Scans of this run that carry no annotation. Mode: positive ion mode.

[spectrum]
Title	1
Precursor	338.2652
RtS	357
# m/z,height
87.045,0.05
101.056,0.03
187.109,0.04
190.170,0.06
232.198,0.02
267.176,0.01
274.918,0.06
275.206,0.01
278.140,0.01
281.128,0.04
290.923,0.03
296.286,0.10
326.907,0.01
338.265,1.00

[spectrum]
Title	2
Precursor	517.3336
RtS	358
# m/z,height
98.102,0.10
99.082,0.08
133.081,0.15
283.904,0.08
292.836,0.10
329.186,0.10
350.371,0.09
351.154,0.08
360.930,0.09
364.185,0.09
372.197,0.08
402.844,0.08
498.500,0.28
507.497,0.18
508.496,0.08
515.347,0.10
515.375,0.10
517.336,1.00

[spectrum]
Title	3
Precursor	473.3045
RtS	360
# m/z,height
157.082,0.18
233.077,0.11
243.041,0.18
272.880,0.12
275.084,0.13
332.380,0.16
334.342,0.19
338.904,0.17
381.275,0.14
390.144,0.12
396.856,0.11
407.206,0.10
420.267,0.12
428.993,0.12
430.301,0.10
449.190,0.10
470.339,0.20
473.304,1.00

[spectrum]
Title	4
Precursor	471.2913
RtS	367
# m/z,height
112.078,0.03
133.090,0.03
183.054,0.03
191.124,0.03
205.012,0.02
285.295,0.03
306.152,0.03
322.401,0.04
341.801,0.03
355.222,0.03
367.111,0.02
380.846,0.03
419.205,0.02
425.332,0.03
432.282,0.03
435.267,0.02
439.170,0.03
471.291,1.00

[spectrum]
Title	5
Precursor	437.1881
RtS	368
# m/z,height
225.154,0.13
243.171,0.10
261.175,0.06
277.006,0.07
287.181,0.14
305.198,0.13
313.885,0.07
323.210,0.09
331.218,0.25
341.262,0.16
355.218,0.08
365.140,0.08
375.243,0.22
384.170,0.06
397.307,0.06
401.158,0.06
419.178,0.51
437.188,1.00

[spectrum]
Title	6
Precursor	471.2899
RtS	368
# m/z,height
189.040,0.07
196.137,0.06
227.198,0.07
266.845,0.10
280.688,0.08
316.239,0.07
350.957,0.07
376.238,0.10
391.253,0.06
393.300,0.10
424.889,0.08
430.992,0.08
437.195,0.09
438.188,0.09
454.378,0.06
468.301,0.08
469.159,0.11
471.292,1.00

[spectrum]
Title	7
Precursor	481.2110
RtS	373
# m/z,height
93.072,0.03
189.042,0.04
225.151,0.03
227.200,0.05
241.146,0.09
243.160,0.06
253.222,0.03
261.174,0.12
287.186,0.06
305.196,0.03
331.212,0.08
375.240,0.10
399.242,0.03
401.258,0.11
402.262,0.04
419.271,0.14
420.268,0.03
481.215,1.00

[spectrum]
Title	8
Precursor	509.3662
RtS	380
# m/z,height
89.063,0.04
99.047,0.04
109.100,0.03
133.085,0.06
162.126,0.04
171.139,0.10
177.113,0.06
227.201,1.00
228.201,0.19
229.203,0.04
321.934,0.04
327.199,0.04
429.316,0.54
430.322,0.11
495.387,0.12
498.493,0.12
507.308,0.06
509.371,0.10

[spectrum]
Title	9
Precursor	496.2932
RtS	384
# m/z,height
85.103,0.06
109.096,0.08
133.082,0.13
171.137,0.35
177.114,0.19
189.108,0.07
196.090,0.06
223.931,0.06
247.201,0.06
258.251,0.08
283.178,0.06
375.192,0.08
402.021,0.07
456.804,0.07
493.284,0.21
493.955,0.14
494.308,0.08
496.299,1.00

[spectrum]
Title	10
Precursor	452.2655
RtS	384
# m/z,height
133.084,0.34
134.096,0.19
151.115,0.18
171.137,1.00
172.139,0.16
177.108,0.18
206.160,0.14
245.065,0.19
251.084,0.18
267.089,0.15
283.173,0.29
335.143,0.18
395.210,0.16
415.186,0.16
431.736,0.15
449.257,0.22
449.757,0.75
450.261,0.43

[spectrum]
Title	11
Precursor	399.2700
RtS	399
# m/z,height
102.062,0.02
216.929,0.02
245.896,0.02
273.164,0.01
281.887,0.03
300.960,0.01
306.342,0.02
315.178,0.02
317.202,0.02
317.258,0.01
318.190,0.02
340.271,0.03
341.274,0.05
367.889,0.02
383.244,0.02
397.219,0.02
397.273,0.03
399.271,1.00

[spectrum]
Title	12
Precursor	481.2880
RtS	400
# m/z,height
127.115,0.05
171.139,0.41
172.139,0.07
177.114,0.07
233.072,0.05
251.085,0.04
277.101,0.06
311.190,0.05
315.289,0.04
395.770,0.05
399.301,0.04
465.377,0.58
466.381,0.09
478.284,0.20
478.403,0.05
478.780,0.23
479.282,0.19
481.287,1.00

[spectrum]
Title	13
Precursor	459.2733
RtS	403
# m/z,height
127.113,0.17
171.136,0.28
172.143,0.05
202.096,0.06
211.087,0.10
235.078,0.07
241.070,0.06
290.141,0.05
342.219,0.06
372.209,0.05
434.257,0.06
436.214,0.06
456.264,0.23
456.769,0.64
457.269,0.29
457.309,0.08
457.349,0.10
459.278,1.00

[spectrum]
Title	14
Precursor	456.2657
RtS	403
# m/z,height
89.060,0.04
127.112,0.03
130.047,0.03
171.139,0.14
172.141,0.03
189.045,0.07
207.063,0.03
237.062,0.03
277.100,0.04
289.089,0.05
321.116,0.03
323.846,0.03
362.192,0.09
384.206,0.10
422.181,0.03
451.208,0.05
454.349,0.12
456.267,1.00

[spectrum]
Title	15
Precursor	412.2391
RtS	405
# m/z,height
171.137,0.38
172.144,0.04
189.043,0.05
219.053,0.05
224.099,0.03
233.068,0.05
251.079,0.04
263.079,0.08
274.139,0.04
289.098,0.03
296.155,0.10
307.105,0.07
340.177,0.05
349.188,0.08
351.131,0.05
395.166,0.04
410.324,0.17
412.241,1.00

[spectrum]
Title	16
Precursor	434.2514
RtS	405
# m/z,height
127.110,0.05
171.136,0.32
172.140,0.06
189.073,0.03
233.077,0.05
245.068,0.05
277.096,0.05
282.278,0.20
283.278,0.06
289.093,0.04
307.107,0.03
318.165,0.08
340.181,0.04
362.196,0.15
371.201,0.03
421.177,0.04
432.367,0.07
434.255,1.00

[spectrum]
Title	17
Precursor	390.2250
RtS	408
# m/z,height
166.055,0.02
167.063,0.03
171.137,0.27
172.140,0.02
245.067,0.02
255.116,0.02
263.083,0.06
277.096,0.04
307.105,0.08
308.107,0.02
318.172,0.03
327.171,0.03
327.195,0.03
333.118,0.04
351.131,0.04
368.215,0.03
377.148,0.07
390.228,1.00

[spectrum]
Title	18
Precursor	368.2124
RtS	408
# m/z,height
106.086,0.03
171.139,0.41
172.140,0.07
189.042,0.03
189.078,0.05
211.091,0.05
219.049,0.04
237.070,0.02
251.078,0.04
263.080,0.07
296.159,0.04
305.160,0.08
306.164,0.03
307.107,0.09
324.321,0.03
333.122,0.02
351.131,0.10
368.213,1.00

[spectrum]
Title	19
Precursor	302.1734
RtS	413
# m/z,height
149.133,0.04
167.061,0.05
171.030,0.05
171.135,0.57
172.137,0.06
176.068,0.22
177.071,0.10
186.092,0.06
189.048,0.05
201.041,0.06
207.054,0.04
219.049,0.07
230.115,0.04
239.122,0.32
251.070,0.05
263.076,0.10
267.906,0.04
302.173,1.00

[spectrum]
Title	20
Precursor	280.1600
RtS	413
# m/z,height
109.102,0.09
145.053,0.14
154.057,0.68
163.029,0.09
171.139,0.27
172.087,0.12
175.032,0.11
176.022,0.11
182.199,0.09
193.044,0.15
193.946,0.13
195.097,0.11
211.127,0.13
217.107,0.60
258.147,0.24
263.080,0.48
264.090,0.09
280.164,1.00

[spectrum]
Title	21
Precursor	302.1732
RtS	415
# m/z,height
154.057,0.15
171.141,0.33
172.137,0.18
174.133,0.10
193.036,0.12
219.053,0.19
225.068,0.08
239.125,0.17
254.904,0.12
263.085,0.31
263.208,0.05
266.185,0.11
267.163,0.09
269.114,0.24
281.081,0.04
285.048,0.14
298.811,0.08
302.171,1.00

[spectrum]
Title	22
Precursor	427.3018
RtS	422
# m/z,height
80.947,0.09
93.069,0.08
138.139,0.07
171.134,0.08
207.018,0.08
219.169,0.08
259.082,0.08
328.845,0.08
331.218,0.06
335.235,0.05
347.308,0.23
348.306,0.11
368.861,0.07
375.860,0.06
378.855,0.08
408.950,0.09
425.312,0.08
427.304,1.00

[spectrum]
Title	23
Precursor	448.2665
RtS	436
# m/z,height
127.111,0.04
159.069,0.03
171.137,0.17
189.039,0.04
199.168,0.06
233.068,0.04
245.107,0.04
246.111,0.05
263.080,0.07
277.098,0.05
289.095,0.03
318.165,0.06
321.112,0.04
362.705,0.03
376.704,0.03
404.240,0.05
436.738,0.04
448.270,1.00

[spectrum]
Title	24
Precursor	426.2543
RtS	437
# m/z,height
155.140,0.03
163.031,0.03
171.135,0.09
189.040,0.05
199.169,0.18
224.097,0.02
233.076,0.07
251.079,0.03
263.076,0.06
268.120,0.04
289.097,0.07
296.164,0.03
307.103,0.06
333.120,0.04
340.182,0.03
395.162,0.04
421.182,0.02
426.254,1.00

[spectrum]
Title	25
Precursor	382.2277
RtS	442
# m/z,height
159.070,0.03
171.136,0.13
172.142,0.04
189.043,0.06
199.167,0.08
201.190,0.03
219.044,0.05
224.103,0.04
243.110,0.03
263.080,0.09
296.159,0.09
305.160,0.08
351.137,0.06
366.207,0.04
377.151,0.04
379.721,0.04
380.287,0.04
382.228,1.00

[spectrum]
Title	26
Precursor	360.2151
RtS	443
# m/z,height
137.055,0.07
171.139,0.31
189.042,0.11
189.077,0.11
199.168,0.68
200.172,0.09
219.053,0.21
220.095,0.12
263.081,0.25
264.084,0.10
300.355,0.07
307.104,0.17
316.176,0.08
325.118,0.07
333.120,0.16
338.206,0.08
351.129,0.49
360.216,1.00

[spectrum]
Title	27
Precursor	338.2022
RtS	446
# m/z,height
171.136,0.34
207.044,0.26
233.064,0.15
249.116,0.12
263.234,0.26
264.132,0.14
277.097,0.22
281.087,0.25
319.188,0.18
322.307,0.14
338.199,1.00

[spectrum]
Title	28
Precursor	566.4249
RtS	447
# m/z,height
147.115,0.03
159.065,0.03
171.138,1.00
172.141,0.13
199.169,0.93
200.170,0.12
289.203,0.04
290.206,0.03
294.174,0.04
317.228,0.06
388.250,0.04
399.313,0.04
443.337,0.07
499.302,0.03
514.246,0.03
549.403,0.26
550.408,0.08
566.426,0.18

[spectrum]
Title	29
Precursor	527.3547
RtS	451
# m/z,height
95.055,0.02
167.076,0.02
235.120,0.02
283.268,0.01
303.298,0.02
309.284,0.01
311.291,0.03
313.677,0.02
338.871,0.01
393.294,0.01
455.336,0.02
488.933,0.02
498.493,0.01
510.937,0.01
524.330,0.01
524.835,0.03
525.381,0.01
527.354,1.00

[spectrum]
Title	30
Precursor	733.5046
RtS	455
# m/z,height
449.237,0.03
658.427,0.01
731.491,0.11
733.507,1.00

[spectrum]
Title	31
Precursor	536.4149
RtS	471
# m/z,height
89.059,0.10
171.137,0.38
172.142,0.04
199.172,0.31
200.173,0.06
215.169,0.04
254.021,0.05
267.264,0.03
269.157,0.04
300.885,0.03
311.294,1.00
312.297,0.34
313.301,0.06
329.270,0.03
409.336,0.03
429.363,0.05
505.298,0.03
536.413,0.28

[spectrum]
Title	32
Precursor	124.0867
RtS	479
# m/z,height
107.228,0.04
124.088,1.00

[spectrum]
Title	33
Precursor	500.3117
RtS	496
# m/z,height
127.112,0.07
133.087,0.05
171.156,0.10
243.166,0.06
262.871,0.06
306.900,0.06
319.232,0.04
368.718,0.07
369.235,0.08
390.818,0.08
414.729,0.05
416.784,0.05
421.379,0.05
436.739,0.07
452.723,0.04
467.256,0.05
498.515,0.05
500.312,1.00

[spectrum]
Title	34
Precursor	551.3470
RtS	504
# m/z,height
171.138,0.47
184.885,0.08
244.853,0.08
272.703,0.12
277.063,0.08
298.164,0.10
299.298,0.08
301.212,0.11
321.932,0.08
334.985,0.08
371.198,0.07
414.769,0.08
502.328,0.12
537.984,0.22
548.513,0.13
549.330,0.15
549.508,0.14
551.349,1.00

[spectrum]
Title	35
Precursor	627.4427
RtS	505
# m/z,height
89.058,0.02
163.113,0.02
178.113,0.02
190.912,0.02
208.918,0.02
280.267,0.02
300.787,0.01
312.290,0.02
339.321,0.02
399.237,0.02
461.357,0.02
466.254,0.02
529.378,0.03
532.723,0.03
551.849,0.03
574.573,0.02
624.408,0.02
627.443,1.00

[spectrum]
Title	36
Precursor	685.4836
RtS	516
# m/z,height
117.091,0.02
171.161,0.01
195.126,0.01
200.170,0.01
335.225,0.01
343.071,0.01
408.981,0.01
419.256,0.01
447.117,0.01
467.302,0.01
485.307,0.01
513.346,0.01
513.395,0.01
545.383,0.01
568.878,0.01
588.409,0.01
683.494,0.01
685.486,1.00

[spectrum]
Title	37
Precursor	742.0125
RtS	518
# m/z,height
171.140,0.19
175.133,0.15
183.108,0.18
234.179,0.21
333.187,0.23
336.255,0.16
350.204,0.15
423.341,0.18
425.321,0.18
474.285,0.20
522.803,0.24
530.361,0.18
571.348,0.26
593.351,0.17
613.304,0.16
700.921,0.19
739.522,0.58
742.005,1.00

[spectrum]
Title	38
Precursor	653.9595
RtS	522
# m/z,height
89.059,0.17
107.070,0.13
115.083,0.14
133.088,0.22
166.093,0.20
171.139,0.36
175.091,0.13
177.114,0.21
193.085,0.13
221.142,0.16
254.144,0.16
279.304,0.16
289.161,0.17
313.282,0.14
505.287,0.27
651.956,0.13
652.004,0.19
653.959,1.00

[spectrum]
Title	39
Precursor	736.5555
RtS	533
# m/z,height
117.091,0.08
131.067,0.08
133.087,0.08
171.138,1.00
171.217,0.06
172.142,0.15
175.140,0.09
199.168,0.59
200.173,0.14
200.191,0.08
269.256,0.07
311.210,0.06
488.370,0.07
610.360,0.07
713.485,0.06
733.521,0.14
734.599,0.07
736.556,0.90

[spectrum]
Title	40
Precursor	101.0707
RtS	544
# m/z,height
100.071,0.11
101.070,1.00

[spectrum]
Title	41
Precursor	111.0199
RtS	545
# m/z,height
110.073,1.00
110.969,0.27
111.060,0.46
111.091,0.33

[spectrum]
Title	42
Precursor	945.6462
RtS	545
# m/z,height
199.169,0.07
201.118,0.03
261.172,0.03
283.263,0.03
284.264,0.07
309.277,0.03
344.258,0.03
505.094,0.03
525.355,0.04
542.760,0.03
545.366,0.03
583.384,0.04
727.448,0.03
862.475,0.03
941.698,0.06
943.696,0.05
943.994,0.03
945.645,1.00

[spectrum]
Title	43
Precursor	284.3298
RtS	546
# m/z,height
158.967,0.07
172.092,0.08
174.864,0.06
239.141,0.02
243.885,0.07
256.889,0.09
261.897,0.11
262.917,0.02
263.207,0.01
279.906,0.15
280.907,0.06
284.331,1.00

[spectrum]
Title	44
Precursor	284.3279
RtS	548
# m/z,height
212.880,0.63
215.896,0.60
218.920,0.83
225.223,0.72
233.898,0.56
239.156,1.00
240.227,0.83
252.906,0.57
261.903,0.59
264.886,0.71
279.903,0.44
282.773,0.29

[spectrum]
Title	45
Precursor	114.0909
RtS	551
# m/z,height
96.078,0.26
114.091,1.00

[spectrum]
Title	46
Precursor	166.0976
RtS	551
# m/z,height
109.097,0.34
124.087,1.00
125.078,0.52
139.134,0.65
152.832,0.19

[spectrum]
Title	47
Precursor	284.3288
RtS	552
# m/z,height
80.948,0.11
148.935,0.08
148.965,0.08
203.877,0.07
213.894,0.06
229.194,0.06
243.879,0.11
245.871,0.09
256.878,0.14
261.892,0.06
266.246,0.06
284.329,1.00

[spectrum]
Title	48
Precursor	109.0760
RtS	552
# m/z,height
108.515,0.18
109.076,1.00
109.202,0.02

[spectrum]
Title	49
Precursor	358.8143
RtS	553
# m/z,height
105.041,0.26
137.971,0.29
175.115,0.39
184.892,0.26
190.901,1.00
191.131,0.31
192.896,0.46
193.106,0.22
199.124,0.21
208.906,0.24
208.931,0.29
271.079,0.32
289.910,0.30
335.829,0.28
340.968,0.25
341.131,0.21
357.154,0.35

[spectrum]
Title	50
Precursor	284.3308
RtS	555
# m/z,height
211.885,0.07
239.145,0.08
252.904,0.11
261.894,0.05
263.901,0.09
265.143,0.06
265.883,0.07
266.217,0.12
269.133,0.02
269.917,0.06
280.774,0.06
280.900,0.05
282.813,0.10
284.328,1.00

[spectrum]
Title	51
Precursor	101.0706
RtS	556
# m/z,height
98.006,0.13
101.071,1.00

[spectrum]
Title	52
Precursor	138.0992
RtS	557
# m/z,height
96.083,1.00

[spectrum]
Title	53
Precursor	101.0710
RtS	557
# m/z,height
91.438,0.02
101.072,1.00

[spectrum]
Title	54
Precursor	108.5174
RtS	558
# m/z,height
99.514,1.00

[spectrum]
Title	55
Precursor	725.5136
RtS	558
# m/z,height
116.113,0.03
118.089,0.03
133.984,0.03
159.138,0.05
184.890,0.03
226.944,0.03
277.897,0.03
292.220,0.04
331.205,0.03
336.836,0.04
389.271,0.04
553.359,0.03
555.397,0.03
564.365,0.03
605.422,0.03
708.467,0.04
723.580,0.03
725.516,1.00

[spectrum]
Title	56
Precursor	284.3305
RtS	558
# m/z,height
134.092,0.04
197.117,0.09
215.989,0.13
218.944,0.10
228.889,0.08
240.160,0.11
243.881,0.13
244.879,0.14
277.139,0.03
282.814,0.08
284.329,1.00

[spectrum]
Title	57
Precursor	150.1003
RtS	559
# m/z,height
112.897,0.07
117.960,0.15
123.094,0.19
150.102,1.00

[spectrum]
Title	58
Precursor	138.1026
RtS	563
# m/z,height
98.059,0.20
110.101,0.37
138.100,1.00

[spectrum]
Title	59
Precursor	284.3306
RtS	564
# m/z,height
115.036,0.08
167.104,0.07
230.175,0.02
239.166,0.09
248.890,0.07
261.883,0.06
262.912,0.16
270.840,0.07
284.330,1.00

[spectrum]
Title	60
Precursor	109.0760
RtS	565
# m/z,height
109.076,1.00

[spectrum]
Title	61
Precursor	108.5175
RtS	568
# m/z,height
82.816,1.00

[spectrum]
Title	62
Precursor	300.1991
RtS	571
# m/z,height
128.958,0.31
158.960,0.27
177.110,0.37
184.892,0.27
220.873,0.24
241.033,0.37
259.955,0.27
279.907,0.22
283.172,1.00
284.178,0.33
298.193,0.07
298.344,0.20

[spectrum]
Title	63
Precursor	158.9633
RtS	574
# m/z,height
90.977,1.00

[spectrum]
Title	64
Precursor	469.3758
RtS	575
# m/z,height
125.977,0.15
190.897,0.07
204.009,0.02
216.919,0.10
240.913,0.08
243.942,0.09
284.803,0.07
287.176,0.09
300.858,0.04
378.892,0.09
400.994,0.08
424.772,0.11
426.193,0.11
455.317,0.04
466.917,0.07
469.378,1.00

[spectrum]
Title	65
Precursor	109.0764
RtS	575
# m/z,height
109.076,1.00
109.097,0.99
109.515,0.42

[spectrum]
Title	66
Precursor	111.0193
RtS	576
# m/z,height
100.012,1.00
106.019,0.72

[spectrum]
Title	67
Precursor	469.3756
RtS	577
# m/z,height
98.011,0.04
135.010,0.12
190.902,0.23
228.911,0.09
257.114,0.13
287.178,0.46
334.201,0.04
403.964,0.04
404.712,0.03
424.720,0.13
427.210,0.14
467.244,0.12
469.371,1.00

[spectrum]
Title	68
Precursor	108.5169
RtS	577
# m/z,height
107.968,1.00
108.080,0.68

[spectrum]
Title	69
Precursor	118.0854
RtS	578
# m/z,height
118.087,1.00

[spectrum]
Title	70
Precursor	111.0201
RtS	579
# m/z,height
100.017,1.00

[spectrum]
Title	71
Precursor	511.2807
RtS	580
# m/z,height
82.988,0.10
115.078,0.11
142.938,1.00
144.939,0.08
150.146,0.10
160.945,0.15
162.907,0.08
177.061,0.11
210.125,0.10
271.283,0.07
283.275,0.11
342.964,0.08
345.100,0.08
350.965,0.07
372.954,0.07
469.401,0.07
509.340,0.09
509.495,0.08

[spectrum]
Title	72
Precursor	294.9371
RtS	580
# m/z,height
90.979,0.58
133.975,0.17
157.000,0.23
158.919,0.20
158.965,1.00
176.976,0.46
226.952,0.35
265.071,0.05
293.064,0.18
293.162,0.23
293.205,0.26

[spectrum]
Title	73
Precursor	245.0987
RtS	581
# m/z,height
86.094,0.23
94.907,0.05
107.965,0.22
124.080,0.08
227.093,0.17
245.098,1.00

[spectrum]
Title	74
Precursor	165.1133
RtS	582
# m/z,height
107.058,0.13
139.096,0.09
148.074,0.09
165.109,1.00

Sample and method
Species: Homo sapiens
MS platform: maXis
Preparation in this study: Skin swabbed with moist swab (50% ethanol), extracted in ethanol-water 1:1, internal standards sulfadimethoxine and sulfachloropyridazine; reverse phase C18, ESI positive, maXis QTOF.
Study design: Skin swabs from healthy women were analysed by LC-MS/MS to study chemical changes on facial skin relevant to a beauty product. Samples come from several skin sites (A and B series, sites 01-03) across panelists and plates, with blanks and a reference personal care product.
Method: C18 reverse phase, ESI positive, maXis
Clinical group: healthy
Material: facial skin swab
Extract: ethanol-water 1:1
Study: Shiseido skin samples
Tags: skin, beauty products
Repository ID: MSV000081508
